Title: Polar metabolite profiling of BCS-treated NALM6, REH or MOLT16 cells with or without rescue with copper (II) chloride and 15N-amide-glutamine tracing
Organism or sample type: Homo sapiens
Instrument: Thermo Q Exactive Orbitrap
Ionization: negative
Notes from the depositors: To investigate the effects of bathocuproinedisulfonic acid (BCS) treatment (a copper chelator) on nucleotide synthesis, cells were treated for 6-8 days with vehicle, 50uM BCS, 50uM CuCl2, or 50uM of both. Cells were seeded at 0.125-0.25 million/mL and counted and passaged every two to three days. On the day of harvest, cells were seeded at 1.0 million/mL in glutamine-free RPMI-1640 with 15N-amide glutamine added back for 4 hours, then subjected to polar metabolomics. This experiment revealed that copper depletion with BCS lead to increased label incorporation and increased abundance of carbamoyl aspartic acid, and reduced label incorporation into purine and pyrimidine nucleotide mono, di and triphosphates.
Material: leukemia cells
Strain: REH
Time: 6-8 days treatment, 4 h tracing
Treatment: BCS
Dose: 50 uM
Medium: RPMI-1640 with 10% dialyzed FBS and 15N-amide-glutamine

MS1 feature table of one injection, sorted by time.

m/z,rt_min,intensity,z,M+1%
241.013,11.34,1.6e6,-,-
349.055,11.34,1.7e5,-,-
580.026,11.36,2.3e5,-,-
667.025,11.36,1.8e5,-,-
449.034,11.36,1.8e5,-,-
228.997,11.39,1.0e6,1,8
201.053,11.39,1.0e6,-,-
357.971,11.39,6.5e5,1,16
135.074,11.39,3.7e5,-,-
317.016,11.39,3.1e5,-,-
245.042,11.39,2.3e5,-,-
445.005,11.39,1.9e5,-,-
467.046,11.39,1.6e5,-,-
261.949,11.41,1.3e6,1,8
362.042,11.41,2.3e5,-,-
197.997,11.41,1.8e5,-,-
360.106,11.41,1.8e5,-,-
257.982,11.43,1.3e6,1,13
391.034,11.43,1.1e6,1,10
602.988,11.43,6.2e5,1,22
390.038,11.43,2.8e5,-,-
427.055,11.43,2.6e5,-,-
394.987,11.43,1.7e5,-,-
372.004,11.44,4.9e5,-,-
156.014,11.44,2.1e5,-,-
678.083,11.45,3.3e5,-,-
470.061,11.46,1.8e6,1,16
127.005,11.46,7.3e5,-,-
341.073,11.46,7.2e5,-,-
362.998,11.46,4.4e5,-,-
468.067,11.46,3.3e5,-,-
285.073,11.48,3.7e5,1,13
144.032,11.48,2.6e5,-,-
98.967,11.48,1.6e5,-,-
303.084,11.51,8.5e5,1,15
83.025,11.51,1.7e5,-,-
154.977,11.53,4.8e5,-,-
184.987,11.53,4.8e5,-,-
232.028,11.53,2.6e5,-,-
451.074,11.53,2.3e5,-,-
206.032,11.56,1.1e6,-,-
134.047,11.56,6.2e5,-,-
263.022,11.56,5.2e5,-,-
643.119,11.56,2.9e5,1,35
109.042,11.56,2.1e5,-,-
129.004,11.56,1.6e5,-,-
421.043,11.58,1.2e6,-,-
359.074,11.58,4.9e5,1,17
634.217,11.58,3.3e5,1,29
368.977,11.58,2.0e5,-,-
403.045,11.58,1.9e5,-,-
334.011,11.61,1.7e6,-,-
188.021,11.61,9.7e5,-,-
149.011,11.61,9.0e5,-,-
403.032,11.61,6.9e5,-,-
135.027,11.61,6.3e5,-,-
334.023,11.61,5.1e5,1,26
72.993,11.61,3.7e5,-,-
423.040,11.61,3.3e5,-,-
239.005,11.61,3.1e5,-,-
246.991,11.61,3.0e5,-,-
365.018,11.61,2.9e5,-,-
316.012,11.61,2.5e5,-,-
170.011,11.61,2.1e5,-,-
293.051,11.61,2.1e5,-,-
332.044,11.61,1.9e5,-,-
197.978,11.61,1.8e5,-,-
235.047,11.63,4.1e5,-,-
488.052,11.63,3.6e5,-,-
126.021,11.63,2.7e5,-,-
134.990,11.63,2.5e5,-,-
99.009,11.66,5.3e5,-,-
395.028,11.66,2.7e5,-,-
426.071,11.66,2.6e5,-,-
116.037,11.66,2.0e5,-,-
214.018,11.68,5.5e5,-,-
135.027,11.68,5.1e5,-,-
265.057,11.68,1.8e5,-,-
360.058,11.68,1.8e5,-,-
197.979,11.68,1.8e5,-,-
201.005,11.68,1.7e5,-,-
257.982,11.70,1.5e6,1,14
335.044,11.70,6.2e5,-,-
602.989,11.70,5.0e5,1,22
333.047,11.71,2.0e5,-,-
179.021,11.71,1.9e5,-,-
343.032,11.71,1.9e5,-,-
336.026,11.73,1.8e5,-,-
337.023,11.73,8.4e5,-,-
417.054,11.73,6.0e5,-,-
237.026,11.73,4.8e5,-,-
314.007,11.73,2.0e5,-,-
450.090,11.73,2.0e5,1,13
440.999,11.73,1.9e5,-,-
197.997,11.73,1.9e5,-,-
334.047,11.73,1.8e5,-,-
135.039,11.73,1.8e5,-,-
439.035,11.76,8.8e5,1,12
168.982,11.76,5.6e5,-,-
367.051,11.76,3.7e5,-,-
365.036,11.76,3.6e5,-,-
393.050,11.76,3.4e5,1,16
579.964,11.76,2.9e5,-,-
453.090,11.76,2.4e5,1,27
158.011,11.76,2.2e5,-,-
353.054,11.76,2.1e5,-,-
406.044,11.78,1.4e6,1,13
313.005,11.78,2.6e6,-,-
362.085,11.78,2.2e6,1,12
424.055,11.78,1.8e6,1,10
267.036,11.78,1.0e6,1,10
312.008,11.78,7.0e5,-,-
423.058,11.78,5.4e5,-,-
381.080,11.78,4.3e5,-,-
405.048,11.78,4.2e5,-,-
288.977,11.78,2.9e5,-,-
383.065,11.78,2.2e5,1,14
671.056,11.78,1.8e5,-,-
290.100,11.78,1.6e5,-,-
485.060,11.80,1.9e5,-,-
87.009,11.81,1.5e6,-,-
441.051,11.81,1.3e6,1,17
578.961,11.81,1.3e6,-,-
409.100,11.81,7.8e5,1,20
611.146,11.81,6.7e5,1,27
443.014,11.81,5.3e5,1,18
572.123,11.81,3.5e5,1,19
348.058,11.81,3.4e5,-,-
580.957,11.81,2.4e5,-,-
285.026,11.81,2.0e5,-,-
140.982,11.81,2.0e5,-,-
193.036,11.81,2.0e5,-,-
397.062,11.81,1.9e5,-,-
673.071,11.81,1.7e5,-,-
100.989,11.83,1.6e6,-,-
279.036,11.83,2.5e5,-,-
232.011,11.83,2.1e5,-,-
269.015,11.83,1.7e5,-,-
651.077,11.83,1.7e5,-,-
304.000,11.85,6.5e5,-,-
233.012,11.86,6.5e5,-,-
138.988,11.86,5.8e5,-,-
305.063,11.86,4.1e5,-,-
265.021,11.86,3.7e5,-,-
345.058,11.86,3.6e5,-,-
396.971,11.86,3.6e5,-,-
165.048,11.86,3.4e5,-,-
605.004,11.86,2.8e5,1,29
546.989,11.86,2.7e5,1,21
338.967,11.86,2.7e5,-,-
229.987,11.86,2.4e5,-,-
439.022,11.86,2.4e5,-,-
148.035,11.86,2.2e5,-,-
191.038,11.86,2.2e5,-,-
130.016,11.86,1.9e5,-,-
209.040,11.86,1.8e5,-,-
617.154,11.88,4.1e5,-,-
322.972,11.88,9.3e5,1,11
336.058,11.88,8.0e5,-,-
242.032,11.88,7.0e5,1,11
340.983,11.88,5.2e5,1,10
161.028,11.88,4.8e5,-,-
418.960,11.88,4.8e5,-,-
369.061,11.88,3.4e5,1,16
262.026,11.88,2.6e5,-,-
277.018,11.88,2.3e5,-,-
173.028,11.88,1.7e5,-,-
263.022,11.90,8.2e5,-,-
89.992,11.91,1.9e6,-,-
128.970,11.91,1.2e6,1,14
201.053,11.91,6.9e5,-,-
235.028,11.91,6.4e5,1,9
304.013,11.91,4.9e5,-,-
221.939,11.91,4.6e5,-,-
245.012,11.91,4.5e5,-,-
89.011,11.91,3.9e5,-,-
88.992,11.91,2.8e5,-,-
289.002,11.91,2.8e5,-,-
365.056,11.91,2.3e5,1,28
320.991,11.92,5.3e5,1,12
410.991,11.92,2.4e5,-,-
90.992,11.93,8.1e5,-,-
132.997,11.93,7.7e5,-,-
299.917,11.93,5.5e5,1,24
76.970,11.93,5.5e5,-,-
321.008,11.93,4.4e5,1,26
154.949,11.93,3.9e5,-,-
200.954,11.93,3.8e5,-,-
226.933,11.93,3.2e5,-,-
88.993,11.93,2.1e5,-,-
149.956,11.93,1.9e5,-,-
203.984,11.93,1.8e5,-,-
319.995,11.93,1.7e5,-,-
245.042,11.93,1.6e5,-,-
376.895,11.95,3.0e5,-,-
133.016,11.95,2.0e6,-,-
364.053,11.95,1.5e6,-,-
290.949,11.95,7.2e5,-,-
452.084,11.95,5.0e5,-,-
103.004,11.95,3.9e5,-,-
300.914,11.95,3.2e5,-,-
322.023,11.95,2.3e5,-,-
166.977,11.95,2.2e5,-,-
219.063,11.95,2.2e5,-,-
225.539,11.95,2.0e5,-,-
144.947,11.95,1.7e5,-,-
197.978,11.95,1.7e5,-,-
296.027,11.97,8.9e5,-,-
273.007,11.97,3.7e5,-,-
510.958,11.97,2.7e5,-,-
278.016,11.98,9.0e5,-,-
204.981,11.98,6.3e5,-,-
202.943,11.98,4.0e5,-,-
292.068,11.98,3.4e5,-,-
588.077,11.98,2.5e5,1,49
132.000,11.98,2.3e5,-,-
319.985,11.98,2.2e5,-,-
263.053,11.98,2.1e5,-,-
210.973,12.00,1.1e6,-,-
110.972,12.00,5.5e5,-,-
200.967,12.00,4.9e5,-,-
215.057,12.00,2.8e5,-,-
209.977,12.00,2.7e5,-,-
270.940,12.00,2.5e5,-,-
309.047,12.02,1.7e5,-,-
288.950,12.03,9.2e5,-,-
203.021,12.03,1.7e5,-,-
287.954,12.05,2.4e5,-,-
261.073,12.05,1.9e5,-,-
674.159,12.05,1.8e5,-,-
247.058,12.08,2.3e5,-,-
197.978,12.08,2.0e5,-,-
113.026,12.08,1.9e5,-,-
673.156,12.10,6.1e5,-,-
595.925,12.10,2.1e5,1,36
275.019,12.10,1.9e5,-,-
408.048,12.13,2.9e5,-,-
78.959,12.13,1.9e5,-,-
320.063,12.15,5.3e5,1,13
257.982,12.15,2.1e6,1,12
409.044,12.15,9.9e5,-,-
304.983,12.15,6.6e5,-,-
216.910,12.15,4.1e5,-,-
118.944,12.15,3.8e5,-,-
208.939,12.15,1.9e5,-,-
235.010,12.18,1.1e6,-,-
252.461,12.18,1.0e6,2,29
142.016,12.18,5.8e5,-,-
484.963,12.18,5.6e5,1,30
251.963,12.18,3.8e5,-,-
302.967,12.18,3.2e5,-,-
138.972,12.18,3.2e5,-,-
272.042,12.18,2.7e5,-,-
98.956,12.18,2.2e5,-,-
306.998,12.18,2.0e5,-,-
460.053,12.18,1.9e5,1,17
285.988,12.18,1.9e5,-,-
485.072,12.20,4.0e5,1,22
473.975,12.20,2.8e5,-,-
505.928,12.20,1.5e6,1,29
124.000,12.20,1.4e6,-,-
194.929,12.20,8.1e5,-,-
403.993,12.20,4.1e5,1,13
231.016,12.20,4.0e5,-,-
402.996,12.20,1.8e5,-,-
442.018,12.22,2.2e5,-,-
186.006,12.23,1.3e6,-,-
504.932,12.23,6.5e5,-,-
365.037,12.23,3.8e5,-,-
392.905,12.23,2.5e5,-,-
482.962,12.25,1.7e6,-,-
96.970,12.26,8.3e5,-,-
87.009,12.26,7.2e5,-,-
440.050,12.26,2.1e5,-,-
174.042,12.26,2.1e5,-,-
458.939,12.26,2.0e5,-,-
436.957,12.27,2.3e5,1,6
138.988,12.28,2.5e6,-,-
169.993,12.28,2.0e6,-,-
276.988,12.28,1.1e6,-,-
364.992,12.28,1.0e6,1,18
350.976,12.28,6.3e5,-,-
260.994,12.28,6.2e5,-,-
391.034,12.28,5.1e5,1,9
211.002,12.28,3.9e5,-,-
407.028,12.28,2.9e5,-,-
398.956,12.28,2.8e5,-,-
438.034,12.28,2.7e5,-,-
197.979,12.28,2.5e5,-,-
611.989,12.28,2.1e5,-,-
351.038,12.28,1.8e5,-,-
273.007,12.28,1.7e5,-,-
318.047,12.30,2.8e5,1,8
216.016,12.31,2.2e6,1,7
124.018,12.31,1.6e6,1,6
290.968,12.31,1.4e6,1,7
123.011,12.31,9.3e5,-,-
125.026,12.31,8.0e5,-,-
78.959,12.31,3.7e5,-,-
415.957,12.31,3.3e5,-,-
177.005,12.31,2.1e5,-,-
316.032,12.31,2.1e5,-,-
244.047,12.32,3.6e5,1,12
360.972,12.33,7.4e5,-,-
437.926,12.33,1.8e5,-,-
257.982,12.36,1.9e6,1,13
96.970,12.36,1.0e6,-,-
168.992,12.36,8.5e5,-,-
192.025,12.36,7.5e5,1,23
294.994,12.36,2.6e5,-,-
212.990,12.36,2.3e5,-,-
305.063,12.36,1.9e5,-,-
700.969,12.36,1.9e5,-,-
229.987,12.36,1.8e5,-,-
87.009,12.38,7.4e5,-,-
259.023,12.38,4.1e5,-,-
678.986,12.38,2.9e5,-,-
111.010,12.41,1.7e6,-,-
101.025,12.41,9.6e5,-,-
361.053,12.41,2.8e5,1,21
333.047,12.41,1.9e5,-,-
129.021,12.43,1.7e6,-,-
310.989,12.43,6.3e5,1,9
360.070,12.43,2.4e5,-,-
309.993,12.43,1.6e5,-,-
388.967,12.45,3.0e5,1,15
219.176,12.46,2.7e5,-,-
716.177,12.48,2.2e5,1,33
453.090,12.48,2.0e5,-,-
106.997,12.51,1.2e6,-,-
369.000,12.51,6.0e5,-,-
482.976,12.51,4.9e5,-,-
714.183,12.51,4.5e5,-,-
252.468,12.51,4.4e5,2,22
201.041,12.51,2.1e5,-,-
251.969,12.51,2.0e5,-,-
177.042,12.51,1.6e5,-,-
481.978,12.53,7.2e5,-,-
483.973,12.53,6.7e5,1,13
363.039,12.53,5.2e5,-,-
382.064,12.53,7.8e5,-,-
197.978,12.53,5.9e5,-,-
251.471,12.53,3.0e5,-,-
505.943,12.53,2.8e5,1,17
449.059,12.53,2.6e5,1,22
503.947,12.53,1.9e5,-,-
277.057,12.53,1.8e5,-,-
219.015,12.53,1.6e5,-,-
504.946,12.53,1.6e5,-,-
122.993,12.56,1.4e6,-,-
390.983,12.56,3.7e5,1,18
421.064,12.56,3.5e5,1,18
715.185,12.56,1.6e5,-,-
247.010,12.58,4.9e5,-,-
335.063,12.58,1.1e6,-,-
197.912,12.58,3.0e5,-,-
274.058,12.58,2.3e5,1,6
381.049,12.61,1.8e6,1,11
110.993,12.61,1.5e6,-,-
380.053,12.61,4.0e5,-,-
166.016,12.61,2.5e5,-,-
337.042,12.63,4.0e5,1,16
360.058,12.63,3.0e5,-,-
129.021,12.63,1.9e6,-,-
184.026,12.63,2.3e5,-,-
458.904,12.66,2.8e5,-,-
460.901,12.66,2.1e5,-,-
233.156,12.66,1.7e5,-,-
358.043,12.66,1.6e5,-,-
304.079,12.68,2.9e5,-,-
359.027,12.68,2.7e5,-,-
125.008,12.68,2.7e5,-,-
140.037,12.68,2.7e5,-,-
330.047,12.68,2.1e5,-,-
351.058,12.68,1.9e5,-,-
309.965,12.68,1.6e5,-,-
197.978,12.71,1.8e6,-,-
108.005,12.71,1.5e6,1,10
135.988,12.71,8.5e5,-,-
168.985,12.71,8.4e5,-,-
197.914,12.71,7.8e5,-,-
138.988,12.71,7.5e5,-,-
107.993,12.71,5.5e5,-,-
154.998,12.71,5.2e5,-,-
136.042,12.71,2.5e5,-,-
153.948,12.71,2.3e5,-,-
167.990,12.71,2.2e5,-,-
291.037,12.71,2.2e5,-,-
171.140,12.71,1.8e5,-,-
122.027,12.71,1.7e5,-,-
155.978,12.71,1.6e5,-,-
390.069,12.73,2.8e5,-,-
399.010,12.73,2.4e5,-,-
145.016,12.73,1.5e6,-,-
128.037,12.73,9.1e5,-,-
319.031,12.73,7.9e5,1,11
98.490,12.73,5.7e5,-,-
418.964,12.73,5.2e5,1,21
139.995,12.73,3.2e5,-,-
303.037,12.73,2.1e5,-,-
